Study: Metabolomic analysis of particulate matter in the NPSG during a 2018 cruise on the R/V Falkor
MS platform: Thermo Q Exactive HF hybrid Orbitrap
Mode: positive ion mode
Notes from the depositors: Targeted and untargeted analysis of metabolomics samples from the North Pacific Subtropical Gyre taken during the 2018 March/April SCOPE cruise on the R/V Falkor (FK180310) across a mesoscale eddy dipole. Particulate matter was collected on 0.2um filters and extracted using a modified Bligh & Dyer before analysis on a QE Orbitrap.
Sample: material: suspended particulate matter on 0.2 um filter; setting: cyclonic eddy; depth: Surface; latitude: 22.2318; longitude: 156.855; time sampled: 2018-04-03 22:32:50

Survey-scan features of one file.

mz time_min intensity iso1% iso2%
231.123 14.08 4.4e4 - -
106.038 14.08 4.2e4 - -
436.254 14.08 3.9e4 - -
394.244 14.08 3.7e4 - -
141.001 14.09 4.6e4 - -
390.249 14.09 3.6e4 - -
160.097 14.11 3.6e4 - -
138.028 14.12 9.8e4 - -
165.064 14.12 8.3e4 - -
143.004 14.12 4.8e4 - -
167.154 14.12 4.3e4 - -
199.181 14.12 4.2e4 - -
196.097 14.12 4.1e4 - -
207.138 14.12 3.8e4 - -
136.022 14.14 4.6e4 - -
328.978 14.14 4.5e4 - -
198.149 14.14 4.4e4 - -
228.160 14.14 4.2e4 - -
280.176 14.14 4.2e4 - -
253.180 14.14 4.0e4 - -
229.107 14.14 3.7e4 - -
272.186 14.14 3.7e4 - -
189.160 14.15 1.1e5 - -
126.035 14.15 5.3e4 - -
108.081 14.15 4.3e4 - -
374.217 14.15 3.9e4 - -
287.149 14.15 3.8e4 - -
304.212 14.15 3.7e4 - -
140.067 14.17 4.3e4 - -
352.233 14.17 4.0e4 - -
420.259 14.18 5.1e4 - -
142.048 14.18 4.5e4 - -
87.056 14.18 4.1e4 - -
297.049 14.20 4.3e4 - -
316.176 14.20 4.0e4 - -
127.112 14.22 4.9e4 - -
147.117 14.23 4.8e4 - -
360.202 14.25 3.9e4 - -
253.016 14.26 4.8e4 - -
244.191 14.26 4.0e4 - -
249.185 14.26 3.9e4 - -
184.105 14.26 3.8e4 - -
276.965 14.28 2.3e5 - -
282.970 14.28 1.4e5 - -
241.943 14.28 8.0e4 - -
140.082 14.28 5.9e4 - -
316.212 14.28 5.6e4 - -
131.082 14.28 5.5e4 - -
152.082 14.28 5.3e4 - -
119.069 14.28 5.1e4 - -
152.047 14.28 4.8e4 - -
96.045 14.28 4.7e4 - -
191.107 14.28 4.5e4 - -
149.133 14.28 4.2e4 - -
350.965 14.28 3.9e4 - -
222.149 14.28 3.8e4 - -
71.050 14.28 3.8e4 - -
63.064 14.29 1.0e5 - -
128.082 14.29 4.6e4 - -
177.091 14.29 4.3e4 - -
332.170 14.29 3.6e4 - -
122.689 14.31 3.8e4 - -
85.077 14.32 2.5e5 - -
103.087 14.32 1.7e5 - -
195.025 14.32 1.5e5 - -
126.103 14.32 4.3e4 - -
294.155 14.32 4.0e4 - -
366.212 14.32 3.9e4 - -
310.310 14.32 3.8e4 - -
315.180 14.34 4.9e4 - -
232.191 14.34 4.1e4 - -
177.055 14.37 3.6e4 - -
143.107 14.38 4.3e4 - -
166.098 14.40 4.9e4 - -
167.143 14.40 4.3e4 - -
174.113 14.41 6.9e4 - -
397.972 14.45 3.9e4 - -
179.054 14.46 5.3e4 - -
112.084 14.46 4.6e4 - -
136.076 14.46 4.3e4 - -
165.128 14.48 5.3e4 - -
306.155 14.48 5.1e4 - -
184.105 14.48 4.1e4 - -
175.112 14.48 3.8e4 - -
156.102 14.49 6.6e4 - -
154.123 14.49 4.6e4 - -
225.149 14.49 3.9e4 - -
137.056 14.49 3.8e4 - -
277.199 14.49 3.7e4 - -
184.029 14.51 1.7e5 - -
207.073 14.51 7.5e4 - -
227.212 14.51 3.6e4 - -
152.128 14.52 4.7e4 - -
199.133 14.52 4.7e4 - -
222.149 14.52 4.4e4 - -
394.244 14.52 4.2e4 - -
209.154 14.52 4.0e4 - -
126.103 14.52 3.8e4 - -
284.295 14.54 4.0e4 - -
122.105 14.54 3.8e4 - -
322.186 14.56 1.0e5 - -
137.060 14.56 4.5e4 - -
436.254 14.56 4.5e4 - -
228.131 14.56 4.1e4 - -
316.176 14.57 5.1e4 - -
167.154 14.57 4.8e4 - -
143.067 14.59 4.8e4 - -
140.067 14.59 4.4e4 - -
292.139 14.60 4.1e4 - -
264.181 14.60 3.8e4 - -
364.233 14.62 7.9e4 - -
374.218 14.62 4.9e4 - -
99.532 14.62 4.2e4 - -
311.185 14.62 4.2e4 - -
249.185 14.63 4.5e4 - -
236.149 14.63 3.6e4 - -
169.122 14.65 7.4e4 - -
297.170 14.65 3.9e4 - -
165.064 14.66 8.8e4 - -
163.076 14.68 5.7e4 - -
115.557 14.68 4.6e4 - -
169.134 14.71 5.9e4 - -
313.165 14.76 5.1e4 - -
183.033 14.76 5.1e4 - -
229.107 14.76 4.7e4 - -
198.149 14.76 3.6e4 - -
111.067 14.76 3.6e4 - -
134.999 14.79 4.9e4 - -
338.218 14.79 4.7e4 - -
143.003 14.79 4.1e4 - -
279.159 14.79 3.9e4 - -
290.196 14.80 6.1e4 - -
161.063 14.80 4.1e4 - -
122.689 14.80 3.8e4 - -
397.971 14.80 3.7e4 - -
130.967 14.82 4.6e4 - -
241.155 14.82 4.4e4 - -
225.149 14.83 5.0e4 - -
123.394 14.83 4.1e4 - -
165.064 14.85 9.0e4 - -
346.223 14.85 6.9e4 - -
112.084 14.85 4.7e4 - -
105.954 14.85 4.2e4 - -
126.103 14.86 3.8e4 - -
191.107 14.86 3.7e4 - -
115.123 14.88 7.3e4 - -
116.989 14.88 5.3e4 - -
313.144 14.88 5.3e4 - -
352.233 14.88 4.7e4 - -
123.965 14.88 4.5e4 - -
280.176 14.88 4.2e4 - -
366.212 14.88 3.8e4 - -
269.035 14.89 1.4e5 - -
242.139 14.89 4.9e4 - -
406.244 14.89 4.4e4 - -
266.160 14.89 4.3e4 - -
196.097 14.89 4.2e4 - -
253.180 14.89 4.0e4 - -
232.191 14.89 3.7e4 - -
264.144 14.91 7.3e4 - -
83.039 14.91 4.6e4 - -
199.181 14.91 3.9e4 - -
172.133 14.92 6.7e4 - -
202.108 14.92 3.8e4 - -
264.181 14.92 3.6e4 - -
75.100 14.94 5.2e4 - -
97.040 14.94 4.1e4 - -
498.951 14.94 4.0e4 - -
330.191 14.94 3.9e4 - -
153.128 14.95 6.9e4 - -
167.071 14.95 5.6e4 - -
151.148 14.98 6.3e4 - -
173.117 14.98 4.5e4 - -
108.081 14.98 4.3e4 - -
436.254 14.98 3.8e4 - -
294.155 14.98 3.8e4 - -
83.018 15.00 7.6e4 - -
297.170 15.00 4.4e4 - -
172.097 15.00 4.4e4 - -
99.532 15.01 3.9e4 - -
91.543 15.03 5.0e4 - -
165.114 15.04 4.8e4 - -
292.139 15.04 4.4e4 - -
310.311 15.04 3.9e4 - -
350.218 15.06 9.0e4 - -
251.128 15.06 4.9e4 - -
207.102 15.06 4.1e4 - -
249.185 15.06 4.0e4 - -
198.149 15.06 3.8e4 - -
224.979 15.07 2.6e5 - -
218.975 15.07 1.4e5 - -
109.076 15.07 7.5e4 - -
96.081 15.07 6.9e4 - -
282.970 15.07 6.5e4 - -
266.223 15.07 6.1e4 - -
152.047 15.07 5.4e4 - -
272.150 15.07 5.2e4 - -
177.091 15.07 5.1e4 - -
196.133 15.07 4.5e4 - -
126.103 15.07 4.3e4 - -
202.108 15.07 3.7e4 - -
112.087 15.07 3.6e4 - -
382.244 15.10 5.4e4 - -
106.038 15.10 4.8e4 - -
318.112 15.10 4.6e4 - -
299.149 15.10 4.5e4 - -
154.123 15.10 4.0e4 - -
237.112 15.10 3.7e4 - -
187.144 15.12 4.1e4 - -
210.113 15.15 4.9e4 - -
179.054 15.15 4.8e4 - -
304.212 15.15 4.1e4 - -
398.968 15.15 4.0e4 - -
332.207 15.16 7.3e4 - -
179.143 15.16 4.5e4 - -
397.972 15.16 4.4e4 - -
138.055 15.16 3.8e4 - -
498.951 15.16 3.8e4 - -
242.139 15.16 3.7e4 - -
130.159 15.18 5.8e4 - -
185.154 15.18 4.6e4 - -
272.970 15.18 4.4e4 - -
232.119 15.18 4.2e4 - -
209.154 15.18 4.1e4 - -
277.199 15.18 3.8e4 - -
175.112 15.18 3.7e4 - -
243.017 15.18 3.6e4 - -
198.009 15.20 1.2e5 - -
364.197 15.20 5.9e4 - -
408.259 15.20 4.3e4 - -
96.089 15.20 3.7e4 - -
241.019 15.21 2.4e5 - -
122.689 15.21 4.0e4 - -
227.212 15.21 3.7e4 - -
123.394 15.21 3.7e4 - -
200.042 15.23 1.7e5 - -
165.051 15.23 1.5e5 - -
161.063 15.23 6.4e4 - -
223.097 15.23 5.9e4 - -
152.082 15.23 4.0e4 - -
256.264 15.24 5.8e4 - -
96.045 15.26 4.0e4 - -
131.082 15.26 3.6e4 - -
165.064 15.27 1.1e5 - -
196.133 15.27 3.9e4 - -
283.283 15.29 8.4e4 - -
274.274 15.29 7.5e4 - -
311.186 15.29 4.8e4 - -
167.154 15.29 4.4e4 - -
279.159 15.29 4.2e4 - -
154.948 15.29 3.9e4 - -
124.038 15.30 2.4e5 - -
184.105 15.30 4.5e4 - -
228.131 15.30 4.2e4 - -
232.191 15.30 3.9e4 - -
172.097 15.32 5.1e4 - -
253.965 15.32 4.1e4 - -
251.164 15.33 4.3e4 - -
272.970 15.38 3.9e4 - -
177.055 15.38 3.8e4 - -
110.105 15.38 3.6e4 - -
261.134 15.39 3.9e4 - -
154.123 15.39 3.8e4 - -
187.144 15.39 3.6e4 - -
278.212 15.39 3.6e4 - -
178.123 15.39 3.6e4 - -
207.138 15.41 3.9e4 - -
147.984 15.42 5.4e4 - -
249.185 15.42 4.1e4 - -
279.002 15.42 3.7e4 - -
294.191 15.44 6.5e4 - -
241.004 15.44 4.2e4 - -
147.117 15.44 3.6e4 - -
239.164 15.45 4.6e4 - -
390.212 15.47 4.6e4 - -
287.149 15.47 3.8e4 - -
302.196 15.48 6.0e4 - -
183.034 15.48 4.8e4 - -
271.008 15.50 1.1e5 - -
228.123 15.50 6.0e4 - -
113.096 15.50 5.5e4 - -
501.914 15.50 4.9e4 - -
134.999 15.50 4.7e4 - -
394.244 15.50 4.7e4 - -
143.003 15.50 3.8e4 - -
352.980 15.51 7.1e4 - -
310.311 15.51 4.3e4 - -
241.155 15.51 4.0e4 - -
253.180 15.51 3.9e4 - -
336.326 15.51 3.7e4 - -
277.200 15.51 3.6e4 - -
198.149 15.53 3.7e4 - -
199.181 15.54 4.1e4 - -
251.128 15.56 3.9e4 - -
120.973 15.56 3.8e4 - -
502.915 15.56 3.6e4 - -
352.197 15.57 5.3e4 - -
314.002 15.59 2.0e5 - -
335.189 15.59 4.7e4 - -
350.181 15.59 4.2e4 - -
224.128 15.59 3.8e4 - -
160.097 15.60 4.3e4 - -
122.689 15.60 3.9e4 - -
226.021 15.62 1.9e5 - -
277.111 15.62 9.0e4 - -
199.133 15.62 5.2e4 - -
137.056 15.62 4.3e4 - -
179.074 15.63 1.3e5 - -
212.986 15.63 3.9e4 - -
202.108 15.63 3.7e4 - -
228.233 15.63 3.6e4 - -
171.065 15.65 1.4e5 - -
270.012 15.65 1.1e5 - -
95.546 15.65 7.2e4 - -
279.159 15.65 4.3e4 - -
277.200 15.65 4.3e4 - -
324.202 15.68 7.8e4 - -
454.961 15.68 3.9e4 - -
338.218 15.70 4.3e4 - -
137.060 15.70 4.1e4 - -
102.128 15.70 3.8e4 - -
243.017 15.71 4.2e4 - -
318.112 15.71 3.9e4 - -
115.557 15.76 5.0e4 - -
185.154 15.76 4.5e4 - -
266.160 15.76 4.4e4 - -
275.149 15.76 3.7e4 - -
227.018 15.77 2.3e5 - -
143.107 15.79 4.7e4 - -
139.087 15.79 3.6e4 - -
165.114 15.80 4.1e4 - -
228.232 15.80 4.0e4 - -
261.134 15.80 3.9e4 - -
408.223 15.86 5.4e4 - -
454.961 15.86 3.6e4 - -
240.022 15.88 2.4e5 - -
437.997 15.88 7.0e4 - -
199.006 15.89 1.5e5 - -
352.233 15.89 4.4e4 - -
251.128 15.89 3.6e4 - -
140.021 15.91 1.6e5 - -
179.054 15.91 4.1e4 - -
167.154 15.91 3.8e4 - -
360.238 15.91 3.7e4 - -
136.076 15.91 3.6e4 - -
279.002 15.92 4.4e4 - -
198.149 15.92 3.8e4 - -
330.191 15.92 3.6e4 - -
182.078 15.94 7.3e4 - -
173.081 15.94 5.6e4 - -
126.035 15.94 5.2e4 - -
249.185 15.94 4.8e4 - -
297.170 15.94 3.9e4 - -
207.102 15.94 3.9e4 - -
220.118 15.95 4.2e4 - -
406.244 15.95 4.1e4 - -
83.050 15.95 3.6e4 - -
147.117 15.97 4.4e4 - -
142.048 15.98 4.9e4 - -
397.972 15.98 4.2e4 - -
496.918 15.98 3.6e4 - -
201.039 16.00 2.0e5 - -
329.964 16.00 4.4e4 - -
105.954 16.00 3.8e4 - -
222.149 16.00 3.6e4 - -
231.123 16.01 4.5e4 - -
316.000 16.01 4.5e4 - -
290.269 16.01 3.9e4 - -
108.081 16.01 3.9e4 - -
123.965 16.03 4.7e4 - -
241.155 16.03 4.5e4 - -
225.149 16.03 3.7e4 - -
123.394 16.06 3.8e4 - -
136.076 16.07 4.0e4 - -
251.128 16.09 4.5e4 - -
131.082 16.09 3.7e4 - -
141.005 16.12 1.6e5 - -
185.026 16.12 9.5e4 - -
278.212 16.12 4.2e4 - -
207.102 16.13 4.0e4 - -
196.133 16.13 3.9e4 - -
218.003 16.17 3.6e4 - -
147.113 16.18 8.4e4 - -
147.117 16.18 4.1e4 - -
91.030 16.20 4.4e4 - -
314.997 16.21 1.8e5 - -
233.981 16.21 8.2e4 - -
498.951 16.21 5.8e4 - -
246.134 16.21 5.1e4 - -
122.689 16.21 4.2e4 - -
196.097 16.21 4.0e4 - -
165.128 16.21 3.8e4 - -
313.165 16.21 3.7e4 - -
374.218 16.21 3.7e4 - -
231.983 16.23 2.5e5 - -
183.035 16.23 4.7e4 - -
185.154 16.23 4.0e4 - -
224.128 16.24 3.9e4 - -
280.176 16.24 3.8e4 - -
222.149 16.24 3.6e4 - -
